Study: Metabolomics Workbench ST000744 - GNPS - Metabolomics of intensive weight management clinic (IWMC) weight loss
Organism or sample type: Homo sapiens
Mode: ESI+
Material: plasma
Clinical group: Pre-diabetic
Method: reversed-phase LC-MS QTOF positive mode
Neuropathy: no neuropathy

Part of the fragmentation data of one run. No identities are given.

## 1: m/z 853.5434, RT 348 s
x = [184.074, 670.469, 670.493, 670.520, 703.574, 780.573, 781.562, 794.480, 794.515, 795.568]
intensity = [17.04, 16.97, 36.04, 12.72, 14.48, 71.71, 13.74, 100.00, 18.46, 24.65]

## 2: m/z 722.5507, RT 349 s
x = [184.073, 185.075, 280.263, 462.798, 502.496, 520.510, 521.520, 682.447, 693.013, 722.548]
intensity = [2.48, 0.68, 1.27, 1.07, 3.87, 6.69, 0.83, 1.16, 4.79, 100.00]

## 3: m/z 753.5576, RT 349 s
x = [184.073, 185.075, 542.495, 666.488, 703.572, 703.599, 704.567, 704.601, 725.556, 726.565]
intensity = [100.00, 8.62, 8.34, 27.24, 48.42, 13.87, 34.10, 17.66, 80.84, 71.84]

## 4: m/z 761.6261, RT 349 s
x = [184.073, 703.576, 761.621]
intensity = [21.63, 100.00, 25.42]

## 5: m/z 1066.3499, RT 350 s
x = [184.073, 542.493, 666.476, 667.498, 703.575, 704.577, 705.573, 725.556, 726.560, 1066.352]
intensity = [13.94, 7.35, 7.73, 3.62, 100.00, 50.93, 3.72, 58.06, 27.22, 68.95]

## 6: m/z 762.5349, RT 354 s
x = [184.074, 185.076, 502.326, 573.489, 577.532, 621.487, 652.431, 703.487, 703.589, 704.579]
intensity = [38.57, 6.49, 8.21, 11.27, 8.03, 54.56, 4.65, 5.23, 5.64, 100.00]

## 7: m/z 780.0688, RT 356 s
x = [184.074, 596.477, 597.483, 720.467, 721.470]
intensity = [100.00, 7.93, 5.50, 7.39, 7.78]

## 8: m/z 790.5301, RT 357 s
x = [184.073, 369.353, 404.387, 605.542, 607.474, 649.513, 731.466, 732.555, 751.575, 752.583]
intensity = [27.89, 100.00, 45.60, 8.14, 17.63, 6.62, 22.21, 73.89, 18.80, 15.17]

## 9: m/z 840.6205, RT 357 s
x = [184.074, 782.572, 840.621]
intensity = [10.37, 100.00, 25.15]

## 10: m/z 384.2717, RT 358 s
x = [118.921, 136.932, 162.946, 222.019, 262.252, 264.269, 322.252, 375.264, 375.770, 384.270]
intensity = [4.98, 2.32, 27.76, 7.09, 12.13, 2.84, 2.65, 21.17, 3.88, 100.00]

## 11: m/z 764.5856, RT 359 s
x = [184.073, 337.275, 579.540, 623.502, 706.538, 751.583]
intensity = [28.83, 7.91, 5.82, 100.00, 42.15, 2.74]

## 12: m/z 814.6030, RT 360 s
x = [184.073, 627.539, 628.533, 629.540, 673.523, 756.554]
intensity = [17.61, 2.29, 3.06, 15.12, 3.72, 100.00]

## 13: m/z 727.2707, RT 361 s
x = [146.982, 522.512, 544.505, 586.497, 667.497, 668.500, 725.259]
intensity = [2.02, 2.41, 46.24, 2.61, 2.04, 100.00, 2.74]

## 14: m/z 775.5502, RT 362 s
x = [184.073, 523.528, 717.579, 775.559]
intensity = [4.07, 2.09, 6.52, 100.00]

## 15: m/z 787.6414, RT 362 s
x = [184.072, 185.078, 186.078, 478.318, 602.515, 668.486, 727.553, 727.587, 728.458, 729.592]
intensity = [34.65, 4.32, 2.36, 4.42, 2.83, 5.23, 3.12, 15.09, 2.34, 100.00]

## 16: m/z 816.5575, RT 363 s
x = [184.073, 633.482, 757.493, 758.582, 804.545, 806.570, 807.571, 808.582, 809.578, 809.623]
intensity = [53.04, 13.93, 9.02, 21.19, 8.90, 54.68, 100.00, 90.74, 33.40, 9.21]

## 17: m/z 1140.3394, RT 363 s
x = [732.541, 775.059, 782.576, 828.546, 1140.345]
intensity = [18.51, 5.86, 2.94, 6.06, 100.00]

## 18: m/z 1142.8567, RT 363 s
x = [728.587, 752.560, 752.579, 806.582]
intensity = [95.00, 32.19, 64.38, 100.00]

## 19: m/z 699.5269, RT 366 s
x = [119.086, 120.089, 548.401, 682.475]
intensity = [11.98, 3.52, 2.87, 100.00]

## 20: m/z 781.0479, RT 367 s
x = [184.073, 597.484, 598.490, 721.473, 722.499, 732.548, 733.557, 754.533, 755.538, 781.054]
intensity = [80.94, 18.99, 18.40, 12.24, 10.66, 21.95, 20.00, 15.90, 18.72, 100.00]

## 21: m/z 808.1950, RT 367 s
x = [125.000, 184.073, 185.076, 186.077, 805.999]
intensity = [4.40, 100.00, 25.93, 8.34, 6.92]

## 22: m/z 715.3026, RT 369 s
x = [184.071, 184.086, 185.075, 573.490, 574.466, 574.496]
intensity = [39.77, 6.47, 23.99, 13.70, 3.43, 100.00]

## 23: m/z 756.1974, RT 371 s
x = [184.073, 185.077, 738.606]
intensity = [100.00, 7.14, 6.23]

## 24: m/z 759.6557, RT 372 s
x = [86.098, 125.000, 184.073, 184.856, 184.962, 185.075, 496.341, 497.344, 576.506, 757.154]
intensity = [4.49, 10.16, 100.00, 3.18, 6.47, 39.94, 3.39, 4.62, 2.72, 18.90]

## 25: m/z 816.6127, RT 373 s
x = [184.073, 758.570, 816.619]
intensity = [11.31, 100.00, 25.83]

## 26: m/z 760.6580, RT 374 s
x = [86.098, 125.000, 184.073, 185.076, 186.077, 497.343, 498.346, 758.151]
intensity = [3.09, 7.10, 100.00, 58.53, 34.67, 2.40, 2.28, 12.97]

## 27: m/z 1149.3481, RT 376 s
x = [184.073, 721.475, 758.571, 759.573, 760.579, 780.550, 781.555, 782.562, 783.566, 1149.341]
intensity = [11.88, 5.42, 100.00, 49.17, 9.26, 66.89, 66.06, 50.63, 4.48, 60.45]

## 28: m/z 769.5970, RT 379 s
x = [579.532, 580.536, 752.546]
intensity = [11.19, 100.00, 9.42]

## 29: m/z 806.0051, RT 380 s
x = [146.981, 184.072, 601.516, 623.498, 747.494, 747.563, 784.582, 785.587, 786.589, 803.967]
intensity = [7.06, 100.00, 12.98, 69.04, 85.45, 12.29, 69.73, 86.04, 33.03, 4.69]

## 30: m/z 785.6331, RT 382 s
x = [86.098, 125.000, 184.073, 184.962, 185.075, 522.353, 523.360, 602.521, 783.085]
intensity = [3.86, 8.77, 100.00, 3.38, 40.23, 2.51, 3.50, 2.50, 18.87]

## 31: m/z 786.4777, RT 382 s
x = [125.000, 184.074, 185.077, 186.078, 784.081]
intensity = [4.56, 100.00, 50.93, 23.98, 10.20]

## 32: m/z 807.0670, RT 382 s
x = [146.982, 184.074, 185.075, 601.525, 602.525, 623.502, 624.504, 747.494, 748.492, 784.582]
intensity = [8.45, 100.00, 7.35, 15.50, 14.05, 57.14, 55.68, 57.91, 79.87, 14.35]

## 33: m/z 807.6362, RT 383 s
x = [146.982, 184.074, 185.076, 602.521, 623.504, 624.503, 747.495, 748.495, 784.585, 785.591]
intensity = [5.49, 100.00, 4.20, 12.56, 11.03, 56.60, 8.49, 73.93, 19.65, 5.20]

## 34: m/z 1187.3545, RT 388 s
x = [747.492, 766.560, 772.602, 784.584, 785.592, 806.567, 807.568, 808.578, 809.607, 1187.351]
intensity = [4.39, 6.55, 8.03, 65.67, 13.92, 78.96, 14.27, 5.48, 5.98, 100.00]

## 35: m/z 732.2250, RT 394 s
x = [125.000, 184.073, 185.076, 714.598, 730.270]
intensity = [2.37, 100.00, 17.07, 4.38, 2.13]

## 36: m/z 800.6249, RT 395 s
x = [184.073, 185.077, 186.075, 741.461, 742.575, 768.586, 790.572]
intensity = [97.47, 19.48, 6.97, 6.21, 100.00, 8.10, 11.53]

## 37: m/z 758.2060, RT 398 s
x = [125.000, 184.074, 185.077, 740.616]
intensity = [2.82, 100.00, 13.44, 4.25]

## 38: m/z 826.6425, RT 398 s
x = [184.073, 185.076, 628.594, 760.584, 766.583, 768.589, 808.662, 826.646]
intensity = [19.80, 1.99, 1.76, 9.27, 3.79, 76.90, 1.83, 100.00]

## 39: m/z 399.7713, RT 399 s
x = [71.953, 86.103, 125.003, 295.190, 321.193, 321.215, 322.214]
intensity = [6.78, 7.42, 17.87, 34.33, 17.91, 100.00, 7.17]

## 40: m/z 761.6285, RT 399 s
x = [86.098, 125.000, 184.073, 184.857, 184.962, 185.075, 496.340, 497.343, 578.521, 759.161]
intensity = [4.83, 10.95, 100.00, 5.82, 6.55, 41.25, 3.81, 5.48, 3.34, 22.37]

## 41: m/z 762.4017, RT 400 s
x = [86.098, 125.000, 184.073, 185.076, 186.078, 497.342, 760.158]
intensity = [2.90, 7.15, 100.00, 54.44, 30.29, 2.30, 11.02]

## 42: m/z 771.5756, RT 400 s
x = [184.073, 185.076, 599.500, 723.495, 760.583, 761.584]
intensity = [100.00, 14.90, 5.44, 10.20, 67.51, 8.67]

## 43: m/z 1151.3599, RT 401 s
x = [184.073, 577.517, 599.497, 723.498, 760.584, 761.588, 782.564, 783.568, 1151.363]
intensity = [6.29, 2.11, 4.15, 4.49, 83.25, 12.35, 100.00, 13.68, 42.33]

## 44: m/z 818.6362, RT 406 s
x = [184.074, 759.530, 760.584, 786.594, 810.602]
intensity = [61.14, 2.00, 100.00, 2.50, 15.14]

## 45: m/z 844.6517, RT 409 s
x = [184.073, 786.601, 844.644]
intensity = [10.79, 100.00, 30.15]

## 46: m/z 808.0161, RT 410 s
x = [146.981, 184.073, 185.078, 603.536, 625.514, 749.509, 786.604, 787.604, 788.610, 806.012]
intensity = [6.50, 79.69, 5.80, 9.10, 43.31, 74.27, 80.76, 100.00, 39.65, 4.93]

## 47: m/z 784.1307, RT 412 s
x = [184.073, 185.076]
intensity = [100.00, 6.02]

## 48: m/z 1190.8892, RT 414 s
x = [184.073, 749.498, 750.514, 786.597, 787.602, 788.616, 808.580, 809.588, 810.593, 1190.884]
intensity = [7.76, 5.14, 3.05, 74.32, 42.26, 3.35, 100.00, 54.74, 11.79, 64.60]

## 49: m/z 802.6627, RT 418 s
x = [184.073, 185.076, 603.534, 744.592]
intensity = [27.85, 2.19, 2.27, 100.00]

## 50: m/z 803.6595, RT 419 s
x = [184.074, 185.076, 744.581, 745.595, 803.656]
intensity = [19.95, 1.29, 3.87, 47.51, 100.00]

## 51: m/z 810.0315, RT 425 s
x = [184.074]
intensity = [100.00]

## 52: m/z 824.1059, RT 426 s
x = [125.001, 184.074, 185.076, 813.630]
intensity = [2.35, 100.00, 7.45, 2.42]

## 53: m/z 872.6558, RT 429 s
x = [184.073, 185.075, 439.271, 771.605, 785.642, 813.610, 814.622, 872.651]
intensity = [10.69, 0.60, 0.51, 0.65, 2.29, 2.03, 24.29, 100.00]

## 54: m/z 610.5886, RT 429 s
x = [59.064, 311.258, 313.270, 338.279, 339.280, 355.090, 575.483, 575.510, 593.492, 610.587]
intensity = [11.85, 4.04, 4.81, 16.27, 6.85, 5.93, 21.66, 9.90, 6.97, 100.00]

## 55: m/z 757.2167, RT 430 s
x = [184.073, 185.076, 570.883, 588.559, 614.554, 614.566, 615.578, 616.555, 616.573, 739.608]
intensity = [100.00, 10.94, 10.24, 7.80, 7.97, 5.31, 21.27, 14.64, 10.65, 5.83]

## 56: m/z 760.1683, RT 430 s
x = [125.000, 184.073, 185.076, 742.627, 758.216]
intensity = [3.96, 100.00, 16.82, 5.91, 2.89]

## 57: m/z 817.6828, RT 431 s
x = [184.073, 465.344, 758.496, 758.530, 759.636, 761.576, 761.600, 799.669, 817.677]
intensity = [25.83, 3.78, 0.90, 0.97, 29.37, 0.77, 0.90, 2.64, 100.00]

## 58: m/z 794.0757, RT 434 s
x = [184.073, 185.077, 186.080, 526.334, 611.557, 653.549, 735.536, 788.615]
intensity = [63.77, 2.80, 2.70, 3.52, 2.60, 100.00, 6.26, 8.51]

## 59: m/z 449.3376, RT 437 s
x = [59.063, 449.332]
intensity = [66.02, 100.00]

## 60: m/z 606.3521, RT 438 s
x = [223.052, 224.055, 271.205, 272.209, 279.114, 280.118, 335.177, 336.181, 494.192, 550.256]
intensity = [39.41, 20.19, 31.50, 42.05, 100.00, 84.99, 61.52, 85.16, 21.45, 33.31]

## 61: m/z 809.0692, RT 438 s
x = [184.073, 624.567, 625.572, 626.574, 748.551, 748.578, 749.507, 749.560, 750.557, 785.640]
intensity = [71.55, 17.67, 70.69, 14.78, 12.19, 9.57, 8.23, 100.00, 13.22, 6.26]

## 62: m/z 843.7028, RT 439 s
x = [184.073, 785.651, 787.604]
intensity = [18.57, 100.00, 8.11]

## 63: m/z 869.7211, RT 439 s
x = [184.073, 811.597, 811.669, 869.717]
intensity = [14.37, 6.10, 100.00, 17.94]

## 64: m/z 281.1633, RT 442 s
x = [121.032, 123.036, 149.023, 150.026, 151.028, 205.080, 206.087, 207.093, 281.162]
intensity = [2.74, 4.47, 52.39, 75.29, 100.00, 3.16, 6.10, 13.26, 17.92]

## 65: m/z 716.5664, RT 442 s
x = [280.298, 325.264, 327.289, 339.290, 378.273, 575.496, 575.531, 575.556, 609.264, 716.557]
intensity = [2.75, 5.70, 2.74, 32.47, 15.10, 3.03, 8.70, 3.81, 5.62, 100.00]

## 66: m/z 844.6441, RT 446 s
x = [184.073, 369.352, 661.566, 785.546, 786.603]
intensity = [12.23, 6.11, 3.16, 18.30, 100.00]

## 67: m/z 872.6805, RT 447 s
x = [184.073, 814.632, 872.669]
intensity = [11.58, 100.00, 50.59]

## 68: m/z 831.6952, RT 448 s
x = [184.073, 185.076, 465.345, 773.651, 813.683, 831.692]
intensity = [23.51, 0.70, 0.65, 26.32, 1.22, 100.00]

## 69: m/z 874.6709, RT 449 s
x = [184.073, 815.634, 816.636, 874.669]
intensity = [11.66, 0.98, 10.93, 100.00]

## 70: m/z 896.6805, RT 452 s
x = [146.984, 184.073, 691.590, 713.587, 837.570, 837.614, 838.632]
intensity = [2.14, 9.12, 2.52, 11.57, 32.98, 7.21, 100.00]

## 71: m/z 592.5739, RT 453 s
x = [250.256, 262.250, 264.270, 280.261, 556.557, 574.555]
intensity = [2.15, 46.85, 9.25, 6.24, 7.46, 100.00]

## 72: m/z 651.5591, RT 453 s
x = [59.063, 109.105, 193.121, 339.301, 371.357, 633.600, 633.640, 651.568]
intensity = [24.12, 2.82, 1.87, 7.45, 5.19, 40.70, 6.79, 100.00]

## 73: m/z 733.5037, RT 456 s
x = [71.062, 184.075, 185.076, 340.298, 592.580, 665.517, 673.460, 733.504]
intensity = [8.45, 2.61, 0.67, 0.60, 0.80, 0.56, 0.57, 100.00]

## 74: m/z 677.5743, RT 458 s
x = [59.063, 579.509, 579.540, 677.578]
intensity = [11.14, 2.56, 42.48, 100.00]

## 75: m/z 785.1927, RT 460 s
x = [184.073, 185.075, 644.572, 767.649, 783.164]
intensity = [100.00, 5.55, 3.04, 2.37, 3.83]

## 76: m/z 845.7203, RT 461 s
x = [184.073, 787.669, 845.720]
intensity = [15.37, 100.00, 19.25]

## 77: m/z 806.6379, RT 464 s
x = [184.073, 361.275, 389.310, 418.304, 446.339, 604.607, 665.586, 747.498, 748.627, 777.102]
intensity = [49.86, 23.70, 15.42, 7.44, 20.92, 9.83, 100.00, 10.77, 24.81, 9.14]

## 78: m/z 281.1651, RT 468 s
x = [121.027, 122.033, 123.035, 149.024, 150.027, 151.029, 205.087, 206.092, 207.093, 281.165]
intensity = [5.24, 4.79, 4.24, 56.54, 76.07, 100.00, 3.61, 7.37, 18.05, 25.63]

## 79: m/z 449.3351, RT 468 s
x = [59.063, 428.816, 449.333]
intensity = [58.35, 7.86, 100.00]

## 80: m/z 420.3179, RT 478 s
x = [149.025, 162.948, 184.080, 222.020, 235.029, 312.999, 325.038, 385.339, 411.315, 420.318]
intensity = [11.43, 22.13, 6.93, 10.15, 5.22, 13.56, 13.38, 8.36, 28.25, 100.00]

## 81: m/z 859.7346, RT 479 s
x = [184.074, 801.683, 859.733]
intensity = [17.57, 100.00, 26.61]

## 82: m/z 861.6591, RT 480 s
x = [184.074, 785.670, 802.602, 802.669, 802.691, 803.689, 823.654, 824.688, 831.643, 861.667]
intensity = [6.54, 3.16, 12.62, 4.46, 2.99, 58.06, 4.37, 2.88, 4.46, 100.00]

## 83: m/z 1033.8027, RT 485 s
x = [413.266, 642.581, 643.526, 975.749, 1033.814]
intensity = [28.66, 14.88, 100.00, 2.20, 78.66]

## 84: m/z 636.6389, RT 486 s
x = [59.062, 264.268, 282.280, 337.271, 600.602, 601.501, 601.522, 618.617, 619.580, 636.635]
intensity = [8.15, 38.31, 7.14, 8.61, 7.95, 7.49, 6.09, 87.45, 8.16, 100.00]

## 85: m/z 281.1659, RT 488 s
x = [121.028, 122.031, 123.034, 149.023, 150.027, 151.028, 205.087, 206.089, 207.092, 281.167]
intensity = [4.05, 4.91, 3.18, 62.89, 89.70, 100.00, 4.17, 8.99, 19.42, 26.86]

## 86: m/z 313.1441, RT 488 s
x = [57.071, 65.044, 91.055, 149.023, 205.082, 255.145, 281.248, 296.200, 296.225, 313.147]
intensity = [3.72, 5.29, 65.38, 100.00, 29.37, 5.24, 4.13, 8.47, 4.24, 60.55]

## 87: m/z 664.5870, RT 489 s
x = [339.286, 367.321, 496.268, 552.328, 608.388, 628.602, 629.548, 646.611, 647.555, 664.594]
intensity = [26.35, 17.82, 20.82, 29.43, 37.41, 20.85, 89.16, 79.64, 20.60, 100.00]

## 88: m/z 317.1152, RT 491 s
x = [57.070, 153.084, 256.966, 282.258, 317.115]
intensity = [2.26, 7.41, 34.81, 2.52, 100.00]

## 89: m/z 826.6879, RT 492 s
x = [184.072, 654.611, 767.587, 768.596, 778.588, 778.613, 779.602, 815.697, 816.703, 826.677]
intensity = [20.79, 11.37, 2.14, 1.90, 5.24, 11.63, 4.89, 86.72, 16.00, 100.00]

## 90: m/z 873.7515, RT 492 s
x = [184.073, 815.700, 873.753]
intensity = [14.48, 100.00, 18.10]

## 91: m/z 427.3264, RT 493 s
x = [93.073, 118.917, 162.945, 184.074, 185.117, 264.271, 383.184, 418.320, 418.827, 427.325]
intensity = [3.26, 3.68, 15.92, 2.29, 1.86, 11.70, 4.41, 28.47, 15.22, 100.00]

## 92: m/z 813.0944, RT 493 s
x = [184.072, 185.075, 264.269, 265.272, 632.639, 634.628, 650.643, 794.667, 794.703, 795.675]
intensity = [100.00, 6.46, 8.57, 7.15, 15.15, 3.54, 9.41, 7.43, 8.42, 9.91]

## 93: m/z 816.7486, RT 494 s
x = [125.000, 184.073, 185.076, 758.567, 798.692, 814.098]
intensity = [5.51, 100.00, 32.51, 2.25, 15.67, 7.05]

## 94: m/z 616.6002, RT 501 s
x = [250.256, 262.252, 280.262, 314.279, 342.312, 343.314, 581.541, 598.588, 598.606, 616.602]
intensity = [2.43, 22.46, 3.10, 3.05, 2.24, 1.64, 16.67, 3.44, 1.78, 100.00]

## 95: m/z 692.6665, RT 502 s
x = [59.063, 262.255, 301.140, 302.141, 413.264, 414.267, 616.594, 657.573, 674.646, 692.666]
intensity = [6.99, 0.92, 6.70, 4.53, 17.70, 22.12, 2.32, 1.12, 1.11, 100.00]

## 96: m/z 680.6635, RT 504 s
x = [59.063, 264.267, 439.203, 495.264, 551.326, 604.606, 607.388, 622.610, 663.452, 680.664]
intensity = [13.37, 1.33, 2.41, 9.63, 9.08, 5.06, 13.45, 1.42, 42.26, 100.00]

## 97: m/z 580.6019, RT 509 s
x = [240.269, 268.297, 286.306, 301.141, 302.145, 312.321, 562.573, 562.589, 563.567, 580.600]
intensity = [4.15, 11.71, 3.73, 100.00, 99.46, 3.87, 3.35, 12.77, 9.46, 69.19]

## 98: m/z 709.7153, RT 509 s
x = [59.064, 88.112, 236.234, 430.238, 496.266, 604.602, 622.612, 632.634, 707.477, 709.712]
intensity = [1.71, 15.94, 2.44, 1.58, 1.32, 13.35, 6.58, 0.85, 1.13, 100.00]

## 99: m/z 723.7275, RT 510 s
x = [59.063, 102.127, 495.262, 551.335, 604.606, 607.397, 622.610, 663.452, 706.502, 723.727]
intensity = [5.86, 9.33, 13.49, 8.92, 14.86, 25.88, 7.51, 100.00, 14.19, 59.92]

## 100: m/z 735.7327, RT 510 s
x = [59.064, 88.113, 184.071, 262.248, 264.272, 612.608, 630.596, 630.625, 648.637, 735.733]
intensity = [1.11, 14.78, 2.62, 2.26, 1.13, 2.12, 4.21, 8.50, 4.54, 100.00]
